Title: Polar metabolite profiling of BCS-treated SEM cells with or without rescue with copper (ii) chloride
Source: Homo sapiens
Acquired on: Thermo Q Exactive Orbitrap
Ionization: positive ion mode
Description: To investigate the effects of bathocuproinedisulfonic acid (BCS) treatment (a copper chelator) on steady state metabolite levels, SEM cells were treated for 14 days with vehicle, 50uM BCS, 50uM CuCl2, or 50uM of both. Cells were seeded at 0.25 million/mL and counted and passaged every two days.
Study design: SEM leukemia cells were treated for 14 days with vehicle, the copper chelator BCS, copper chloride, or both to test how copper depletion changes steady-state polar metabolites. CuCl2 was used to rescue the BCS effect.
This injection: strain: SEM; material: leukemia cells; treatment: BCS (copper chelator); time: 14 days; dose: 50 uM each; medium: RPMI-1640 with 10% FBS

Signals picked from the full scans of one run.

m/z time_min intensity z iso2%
602.026 9.66 1.6e5 - -
234.019 9.66 1.5e5 - -
538.134 9.66 1.5e5 - -
353.095 9.66 1.4e5 - -
247.088 9.66 1.4e5 - -
192.138 9.66 1.2e5 - -
98.983 9.68 5.3e5 - -
353.122 9.68 1.9e5 - -
242.077 9.68 1.8e5 - -
143.107 9.68 1.0e5 - -
127.075 9.68 9.4e4 - -
86.096 9.71 4.3e5 - -
361.089 9.71 3.2e5 - -
205.086 9.71 2.8e5 - -
71.073 9.71 2.1e5 - -
393.289 9.71 1.9e5 - -
80.973 9.71 1.8e5 - -
121.028 9.71 1.5e5 - -
487.072 9.71 1.4e5 - -
390.102 9.71 1.4e5 - -
190.082 9.71 1.3e5 - -
233.174 9.71 1.2e5 - -
102.091 9.71 1.1e5 - -
177.055 9.71 1.0e5 - -
154.086 9.71 9.8e4 - -
72.081 9.71 9.7e4 - -
119.085 9.71 8.6e4 - -
399.073 9.73 7.3e5 - -
284.032 9.73 4.2e5 - -
139.112 9.73 1.6e5 - -
167.106 9.73 1.5e5 - -
237.196 9.73 1.4e5 - -
294.116 9.73 1.2e5 - -
421.321 9.73 1.1e5 - -
91.783 9.73 1.1e5 - -
91.054 9.73 9.4e4 - -
114.055 9.73 6.4e4 - -
182.866 9.76 3.5e5 - -
185.291 9.76 3.4e5 - -
449.087 9.76 2.4e5 - -
297.587 9.76 2.0e5 - -
307.575 9.76 1.9e5 - -
366.022 9.76 1.9e5 - -
97.991 9.76 9.9e4 - -
136.060 9.78 3.7e5 - -
144.065 9.78 2.2e5 - -
158.165 9.78 2.0e5 - -
428.020 9.78 1.8e5 - -
176.055 9.78 1.4e5 - -
516.151 9.78 1.1e5 - -
159.157 9.78 1.1e5 - -
396.197 9.78 7.4e4 - -
263.049 9.81 5.7e5 - -
162.076 9.81 5.4e5 - -
184.089 9.81 3.5e5 - -
109.076 9.81 1.4e5 - -
302.243 9.81 1.2e5 - -
173.165 9.81 1.2e5 - -
168.011 9.81 1.1e5 - -
199.144 9.81 1.1e5 - -
254.108 9.81 1.1e5 - -
370.166 9.81 9.1e4 - -
710.112 9.83 6.8e5 1 -
341.027 9.83 8.0e4 - -
134.045 9.86 7.5e5 - -
220.081 9.86 2.7e5 - -
92.046 9.86 1.9e5 - -
298.096 9.86 1.5e5 - -
202.977 9.86 1.4e5 - -
100.039 9.86 1.3e5 - -
250.988 9.86 1.1e5 - -
192.138 9.86 1.0e5 - -
212.165 9.86 9.8e4 - -
127.112 9.86 9.5e4 - -
691.132 9.88 4.8e5 1 -
378.067 9.88 3.0e5 - -
123.100 9.88 2.1e5 - -
398.080 9.88 1.9e5 - -
660.101 9.88 1.6e5 - -
76.458 9.88 1.6e5 - -
71.073 9.88 1.5e5 - -
118.065 9.88 1.4e5 - -
184.139 9.88 1.4e5 - -
121.045 9.88 1.3e5 - -
142.123 9.88 9.9e4 - -
327.077 9.88 9.4e4 - -
218.066 9.88 9.4e4 - -
261.071 9.88 8.9e4 - -
213.094 9.88 8.7e4 - -
133.101 9.88 8.2e4 - -
157.086 9.88 7.3e4 - -
257.149 9.88 7.0e4 - -
563.119 9.91 2.1e5 - -
168.123 9.91 1.3e5 - -
400.242 9.91 1.2e5 - -
160.097 9.91 1.1e5 - -
128.107 9.91 1.1e5 - -
178.123 9.91 1.1e5 - -
188.128 9.91 9.1e4 - -
171.101 9.91 8.8e4 - -
138.055 9.91 8.7e4 - -
161.107 9.91 7.2e4 - -
716.152 9.93 4.8e5 - -
309.078 9.93 4.0e5 - -
530.054 9.93 3.0e5 - -
272.999 9.93 2.4e5 - -
336.139 9.93 1.8e5 - -
340.988 9.93 1.8e5 - -
184.101 9.93 1.7e5 - -
126.266 9.93 1.7e5 - -
364.072 9.93 1.6e5 - -
506.256 9.93 1.5e5 - -
442.035 9.93 1.3e5 - -
222.097 9.93 1.2e5 - -
116.034 9.93 1.2e5 - -
237.169 9.93 1.1e5 - -
143.107 9.93 1.0e5 - -
367.003 9.93 1.0e5 - -
245.085 9.93 1.0e5 - -
124.039 9.93 9.7e4 - -
123.117 9.93 8.5e4 - -
365.205 9.93 8.0e4 - -
293.097 9.95 8.4e5 1 -
376.025 9.95 4.8e5 - -
543.026 9.95 3.0e5 - -
478.098 9.95 3.0e5 - -
315.079 9.95 2.8e5 - -
190.047 9.95 2.7e5 - -
491.089 9.95 2.6e5 - -
356.086 9.95 2.0e5 - -
430.035 9.95 1.9e5 - -
258.984 9.95 1.7e5 - -
699.057 9.95 1.7e5 - -
367.015 9.95 1.6e5 - -
211.119 9.95 1.4e5 - -
117.091 9.95 1.3e5 - -
122.071 9.95 1.2e5 - -
239.128 9.95 1.1e5 - -
296.096 9.95 1.0e5 - -
871.066 9.95 1.0e5 - -
168.069 9.95 9.7e4 - -
277.054 9.95 8.6e4 - -
211.097 9.95 8.5e4 - -
184.022 9.95 8.5e4 - -
155.081 9.95 6.7e4 - -
376.097 9.95 6.6e4 - -
345.033 9.98 7.7e5 - -
244.092 9.98 3.2e5 - -
90.091 9.98 2.9e5 - -
416.052 9.98 1.9e5 - -
155.010 9.98 1.7e5 - -
438.219 9.98 1.5e5 - -
177.033 9.98 1.3e5 - -
166.062 9.98 1.1e5 - -
537.166 9.98 1.0e5 - -
161.096 9.98 8.1e4 - -
277.102 9.98 7.8e4 - -
243.050 9.98 7.7e4 - -
303.081 10.00 3.0e5 - -
310.110 10.00 1.8e5 - -
227.183 10.00 1.0e5 - -
198.149 10.00 1.0e5 - -
311.068 10.00 9.4e4 - -
192.087 10.00 7.4e4 - -
125.038 10.00 6.6e4 - -
321.053 10.03 4.6e5 - -
250.998 10.03 4.4e5 - -
379.106 10.03 1.7e5 - -
309.226 10.03 1.6e5 - -
717.155 10.03 1.5e5 - -
95.102 10.03 1.4e5 - -
353.019 10.03 1.1e5 - -
193.134 10.03 1.1e5 - -
280.162 10.03 9.7e4 - -
215.066 10.03 9.0e4 - -
193.159 10.03 8.2e4 - -
313.175 10.03 8.0e4 - -
293.195 10.03 8.0e4 - -
186.149 10.03 6.8e4 - -
158.154 10.05 7.5e5 - -
448.046 10.05 2.2e5 - -
216.985 10.05 1.2e5 - -
295.113 10.05 8.5e4 - -
388.997 10.05 8.0e4 - -
234.097 10.05 7.0e4 - -
265.111 10.08 6.4e5 - -
205.082 10.08 3.7e5 - -
275.135 10.08 3.3e5 - -
161.128 10.08 2.3e5 - -
272.980 10.08 1.9e5 - -
280.101 10.08 1.5e5 - -
176.961 10.08 1.4e5 - -
191.128 10.08 1.4e5 - -
208.081 10.08 9.6e4 - -
188.055 10.08 8.6e4 - -
167.081 10.08 8.5e4 - -
213.123 10.08 8.0e4 - -
123.092 10.08 7.9e4 - -
332.044 10.08 7.8e4 - -
247.044 10.08 7.0e4 - -
112.076 10.08 7.0e4 - -
489.114 10.10 4.1e5 - -
260.076 10.10 3.9e5 - -
270.044 10.10 1.8e5 - -
238.092 10.10 1.6e5 - -
289.103 10.10 8.3e4 - -
472.128 10.10 7.6e4 - -
320.108 10.13 3.8e5 - -
329.060 10.13 2.3e5 - -
273.119 10.13 2.0e5 - -
200.055 10.13 1.3e5 - -
178.071 10.13 1.1e5 - -
144.048 10.13 1.0e5 - -
197.092 10.13 1.0e5 - -
72.044 10.13 9.5e4 - -
183.029 10.13 9.0e4 - -
252.997 10.13 8.8e4 - -
302.107 10.13 7.7e4 - -
159.157 10.13 7.4e4 - -
121.966 10.13 7.4e4 - -
245.113 10.15 5.9e5 - -
192.050 10.15 2.9e5 - -
210.061 10.15 2.6e5 - -
167.068 10.15 1.4e5 - -
233.026 10.15 1.4e5 - -
264.071 10.15 1.2e5 - -
322.016 10.15 1.1e5 - -
248.076 10.15 9.0e4 - -
332.155 10.15 8.6e4 - -
325.042 10.15 8.1e4 - -
174.040 10.15 8.0e4 - -
292.113 10.15 7.5e4 - -
87.104 10.15 7.3e4 - -
212.043 10.18 2.0e5 - -
611.097 10.18 1.0e5 - -
399.109 10.18 9.6e4 - -
347.096 10.18 9.5e4 - -
273.072 10.18 8.4e4 - -
173.165 10.18 8.3e4 - -
233.077 10.18 7.9e4 - -
127.075 10.18 7.3e4 - -
124.039 10.18 6.9e4 - -
450.017 10.20 4.7e5 - -
307.063 10.20 1.4e5 - -
129.147 10.20 1.2e5 - -
190.071 10.20 1.1e5 - -
506.013 10.20 1.1e5 - -
341.026 10.20 1.0e5 - -
263.076 10.20 7.2e4 - -
468.015 10.20 6.5e4 - -
169.134 10.20 6.5e4 - -
260.053 10.23 2.4e5 - -
174.998 10.23 8.5e4 - -
198.112 10.23 8.2e4 - -
418.004 10.23 7.7e4 - -
231.061 10.23 7.6e4 - -
342.023 10.23 6.6e4 - -
136.062 10.25 5.5e5 - -
204.086 10.25 4.1e5 - -
191.066 10.25 3.5e5 - -
630.067 10.25 2.6e5 - -
185.056 10.25 2.0e5 - -
255.065 10.25 1.5e5 - -
255.009 10.25 1.5e5 - -
140.082 10.25 7.2e4 - -
652.049 10.25 7.0e4 - -
405.008 10.25 6.8e4 - -
245.077 10.28 4.4e5 - -
615.149 10.28 2.5e5 1 -
262.103 10.28 2.4e5 - -
276.118 10.28 2.2e5 - -
138.055 10.28 2.0e5 - -
365.067 10.28 1.2e5 - -
342.102 10.28 9.7e4 - -
215.055 10.28 9.5e4 - -
347.058 10.28 7.8e4 - -
681.476 10.28 7.7e4 - -
156.987 10.28 6.6e4 - -
168.113 10.30 3.2e5 - -
324.058 10.30 2.0e5 - -
233.065 10.30 1.2e5 - -
289.066 10.30 9.6e4 - -
338.118 10.30 9.3e4 - -
242.066 10.30 6.8e4 - -
428.383 10.30 6.7e4 - -
231.097 10.33 6.2e5 1 -
190.199 10.33 3.6e5 - -
235.092 10.33 1.3e5 - -
351.042 10.35 1.9e5 - -
248.042 10.35 1.1e5 - -
271.027 10.38 2.2e5 - -
156.102 10.38 8.1e4 - -
291.082 10.38 7.6e4 - -
965.094 10.38 6.8e4 - -
251.041 10.40 1.6e5 - -
364.091 10.40 1.2e5 - -
386.118 10.40 1.1e5 - -
336.023 10.40 9.8e4 - -
284.097 10.40 8.6e4 - -
332.976 10.40 6.8e4 - -
291.949 10.43 1.5e5 - -
757.081 10.43 1.5e5 - -
257.077 10.43 1.2e5 - -
187.071 10.43 1.0e5 - -
209.003 10.43 9.9e4 - -
349.053 10.45 5.9e5 1 -
231.011 10.45 2.5e5 - -
337.087 10.45 2.0e5 - -
289.053 10.45 1.4e5 - -
254.087 10.45 1.0e5 - -
271.104 10.45 8.8e4 - -
137.046 10.48 4.1e5 - -
371.035 10.48 1.7e5 - -
391.959 10.48 7.6e4 - -
142.026 10.50 4.8e5 - -
164.008 10.50 1.6e5 - -
179.035 10.53 1.4e5 - -
370.166 10.53 7.8e4 - -
269.077 10.55 2.2e5 - -
230.113 10.55 1.9e5 - -
129.139 10.55 1.2e5 - -
213.087 10.55 8.9e4 - -
207.050 10.55 7.3e4 - -
146.165 10.58 7.6e5 1 -
248.124 10.58 4.3e5 - -
232.140 10.58 1.7e5 - -
103.955 10.58 1.1e5 - -
268.103 10.58 7.5e4 - -
221.077 10.60 3.0e5 - -
236.077 10.60 1.9e5 - -
208.059 10.60 9.2e4 - -
294.129 10.60 9.0e4 - -
87.055 10.60 8.4e4 - -
266.027 10.60 7.6e4 - -
146.118 10.60 7.3e4 - -
229.043 10.63 4.1e5 - -
241.031 10.63 2.6e5 - -
357.054 10.63 2.4e5 - -
259.042 10.63 2.0e5 - -
385.002 10.63 1.7e5 - -
391.086 10.63 1.7e5 - -
206.066 10.63 1.6e5 - -
398.057 10.63 1.1e5 - -
246.060 10.63 1.1e5 - -
245.017 10.63 9.3e4 - -
393.102 10.63 8.2e4 - -
403.013 10.63 7.7e4 - -
220.004 10.63 7.5e4 - -
258.072 10.63 7.0e4 - -
121.966 10.63 6.9e4 - -
413.265 10.63 6.7e4 - -
155.082 10.63 6.4e4 - -
222.061 10.65 6.7e5 - -
248.087 10.65 3.0e5 - -
110.024 10.65 3.0e5 - -
276.071 10.65 2.5e5 - -
307.026 10.65 2.4e5 - -
176.055 10.65 2.3e5 - -
127.050 10.65 2.2e5 - -
113.035 10.65 1.9e5 - -
180.050 10.65 1.7e5 - -
230.077 10.65 1.7e5 - -
302.070 10.65 1.7e5 - -
431.078 10.65 1.6e5 - -
190.082 10.65 1.4e5 - -
160.060 10.65 1.4e5 - -
196.022 10.65 1.4e5 - -
301.052 10.65 1.3e5 - -
100.039 10.65 1.3e5 - -
219.026 10.65 1.1e5 - -
190.034 10.65 1.1e5 - -
418.148 10.65 1.0e5 - -
314.107 10.65 9.8e4 - -
266.087 10.65 9.7e4 - -
355.062 10.65 9.7e4 - -
317.060 10.65 9.6e4 - -
415.083 10.65 9.2e4 - -
219.097 10.65 8.7e4 - -
117.066 10.65 7.9e4 - -
363.066 10.65 7.5e4 - -
162.009 10.65 7.2e4 - -
154.013 10.65 7.0e4 - -
212.056 10.65 6.8e4 - -
522.202 10.65 6.8e4 - -
364.098 10.68 4.9e5 1 -
163.071 10.68 4.5e5 - -
283.018 10.68 3.7e5 - -
223.056 10.68 3.4e5 - -
290.145 10.68 3.4e5 - -
243.026 10.68 3.3e5 - -
208.045 10.68 2.9e5 - -
174.040 10.68 2.8e5 - -
206.077 10.68 2.7e5 - -
383.114 10.68 2.5e5 - -
250.050 10.68 2.4e5 - -
391.100 10.68 2.3e5 - -
189.051 10.68 2.3e5 - -
475.094 10.68 2.2e5 - -
184.080 10.68 1.6e5 - -
184.082 10.68 1.5e5 - -
